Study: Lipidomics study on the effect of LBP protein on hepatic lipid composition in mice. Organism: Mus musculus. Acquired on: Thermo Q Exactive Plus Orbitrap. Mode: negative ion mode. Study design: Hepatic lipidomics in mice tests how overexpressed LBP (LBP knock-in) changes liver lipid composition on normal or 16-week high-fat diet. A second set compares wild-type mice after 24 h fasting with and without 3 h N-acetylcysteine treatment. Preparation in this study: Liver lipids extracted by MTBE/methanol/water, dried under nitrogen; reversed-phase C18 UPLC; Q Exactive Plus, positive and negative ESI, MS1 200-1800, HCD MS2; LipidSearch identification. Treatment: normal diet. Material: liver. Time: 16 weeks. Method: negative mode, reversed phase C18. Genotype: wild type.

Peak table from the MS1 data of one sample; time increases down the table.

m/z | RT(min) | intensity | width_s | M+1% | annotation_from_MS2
930.515 | 10.14 | 2.7e5 | 8 | - |
872.558 | 10.16 | 8.9e6 | 8 | 51 |
1564.143 | 10.16 | 1.5e6 | 7 | 98 |
794.543 | 10.16 | 1.2e6 | 8 | 48 |
913.576 | 10.16 | 7.8e5 | 7 | 66 | PI 40:4, C49H87O13P [M-H]-
934.528 | 10.16 | 7.2e5 | 8 | 53 |
1632.130 | 10.16 | 6.0e5 | 7 | 99 |
856.534 | 10.16 | 4.1e5 | 8 | 51 |
821.562 | 10.16 | 3.6e5 | 8 | - |
888.531 | 10.16 | 3.2e5 | 10 | 73 |
886.477 | 10.16 | 3.0e5 | 8 | 45 |
301.544 | 10.16 | 2.9e5 | 15 | - |
804.571 | 10.18 | 8.1e7 | 7 | 49 |
201.143 | 10.18 | 9.5e5 | 7 | 13 |
950.501 | 10.18 | 5.5e5 | 8 | 40 |
744.551 | 10.18 | 4.8e5 | 7 | 31 |
201.393 | 10.18 | 4.6e5 | 7 | - |
201.149 | 10.18 | 4.1e5 | 8 | - |
728.520 | 10.18 | 3.7e5 | 7 | - | PE 35:2, C40H76NO8P [M-H]-
1614.156 | 10.21 | 5.5e5 | 6 | 98 |
1550.105 | 10.21 | 2.6e5 | 6 | - |
854.586 | 10.23 | 2.9e7 | 7 | 52 | PC 38:4, C46H84NO8P [M+HCOO]-
790.535 | 10.23 | 1.8e7 | 6 | 50 | C45H77NO8P-
858.521 | 10.23 | 1.9e6 | 7 | 51 |
816.550 | 10.23 | 4.1e5 | 7 | 53 | PE 42:7, C47H80NO8P [M-H]-
213.647 | 10.23 | 3.3e5 | 7 | - |
922.574 | 10.25 | 3.8e6 | 8 | 57 | C48H86NNaO12P-
990.561 | 10.25 | 1.1e6 | 7 | 57 |
880.602 | 10.25 | 1.0e6 | 7 | 58 | PC 40:5, C48H86NO8P [M+HCOO]-
844.558 | 10.25 | 5.4e5 | 6 | - |
926.508 | 10.25 | 4.2e5 | 8 | 63 |
984.544 | 10.25 | 2.8e5 | 7 | - |
1058.548 | 10.28 | 3.5e5 | 6 | 69 |
788.541 | 10.30 | 1.1e6 | 10 | 41 |
664.413 | 10.35 | 1.3e6 | 6 | - |
316.945 | 10.35 | 6.3e5 | 8 | - |
248.959 | 10.35 | 5.9e5 | 8 | - |
394.888 | 10.35 | 5.7e5 | 10 | - |
378.916 | 10.35 | 4.4e5 | 8 | - |
384.933 | 10.35 | 4.3e5 | 8 | - |
310.929 | 10.35 | 3.6e5 | 8 | - |
452.920 | 10.35 | 3.6e5 | 7 | - |
446.903 | 10.35 | 3.0e5 | 8 | - |
582.507 | 10.37 | 2.2e6 | 6 | 35 | C35H68NO5-
572.478 | 10.37 | 9.2e5 | 7 | 45 |
834.523 | 10.37 | 2.7e5 | 7 | - |
748.524 | 10.39 | 4.5e5 | 6 | 50 | C43H76NO7P [M-H]-
976.517 | 10.42 | 5.2e5 | 8 | 45 |
1028.531 | 10.42 | 3.7e5 | 8 | 55 |
1044.503 | 10.42 | 3.2e5 | 8 | 68 |
830.587 | 10.44 | 5.4e7 | 7 | 49 | PC 36:2, C44H84NO8P [M+HCOO]-
898.574 | 10.44 | 8.3e6 | 8 | 50 | C46H86NNaO12P-
966.562 | 10.44 | 2.4e6 | 8 | 54 |
820.558 | 10.44 | 1.1e6 | 8 | 41 |
857.606 | 10.44 | 7.8e5 | 8 | 25 |
1616.173 | 10.44 | 7.0e5 | 6 | 113 |
960.543 | 10.44 | 6.8e5 | 8 | 50 |
207.647 | 10.44 | 6.3e5 | 7 | - |
888.545 | 10.44 | 5.6e5 | 8 | 42 |
882.549 | 10.44 | 4.0e5 | 8 | 38 |
1684.162 | 10.44 | 3.8e5 | 6 | 83 |
847.576 | 10.44 | 2.9e5 | 8 | 44 |
207.897 | 10.44 | 2.9e5 | 7 | - |
956.532 | 10.44 | 2.8e5 | 8 | 56 |
207.653 | 10.44 | 2.8e5 | 7 | - |
914.546 | 10.44 | 2.7e5 | 8 | 83 |
1034.548 | 10.46 | 8.6e5 | 10 | 54 |
1102.535 | 10.49 | 3.4e5 | 10 | - |
784.506 | 10.51 | 1.4e6 | 7 | 45 |
852.492 | 10.51 | 5.8e5 | 6 | 36 |
716.519 | 10.53 | 6.9e6 | 7 | 41 |
889.578 | 10.53 | 3.3e5 | 6 | 53 | PI 38:2, C47H87O13P [M-H]-
964.479 | 10.56 | 5.6e5 | 8 | 49 |
1038.483 | 10.56 | 4.6e5 | 10 | 44 |
886.484 | 10.56 | 3.7e5 | 8 | - |
864.502 | 10.56 | 3.6e5 | 7 | 58 |
766.534 | 10.58 | 7.9e7 | 7 | 49 |
834.522 | 10.58 | 1.1e7 | 8 | 52 |
902.509 | 10.58 | 3.2e6 | 8 | 54 |
792.550 | 10.58 | 2.1e6 | 7 | 51 | PE 40:5, C45H80NO8P [M-H]-
1534.075 | 10.58 | 1.1e6 | 6 | 101 |
316.737 | 10.58 | 8.9e5 | 15 | - |
896.492 | 10.58 | 8.7e5 | 8 | 65 |
824.493 | 10.58 | 7.7e5 | 8 | 46 |
912.465 | 10.58 | 6.6e5 | 8 | 57 |
1556.057 | 10.58 | 6.3e5 | 6 | 102 |
851.509 | 10.58 | 4.3e5 | 8 | - |
850.495 | 10.58 | 4.2e5 | 7 | - |
318.735 | 10.58 | 4.1e5 | 11 | - |
980.452 | 10.58 | 3.8e5 | 8 | 55 |
1625.049 | 10.58 | 3.5e5 | 6 | - |
880.516 | 10.58 | 2.9e5 | 8 | 63 |
916.426 | 10.58 | 2.8e5 | 7 | - |
970.496 | 10.60 | 1.1e6 | 10 | 58 |
892.479 | 10.60 | 3.5e5 | 8 | 65 |
860.537 | 10.60 | 3.3e5 | 7 | 52 |
1032.466 | 10.60 | 2.9e5 | 8 | 64 |
880.603 | 10.67 | 1.2e6 | 7 | 58 |
1548.868 | 10.67 | 4.8e5 | 7 | 113 |
948.590 | 10.67 | 3.3e5 | 7 | 45 |
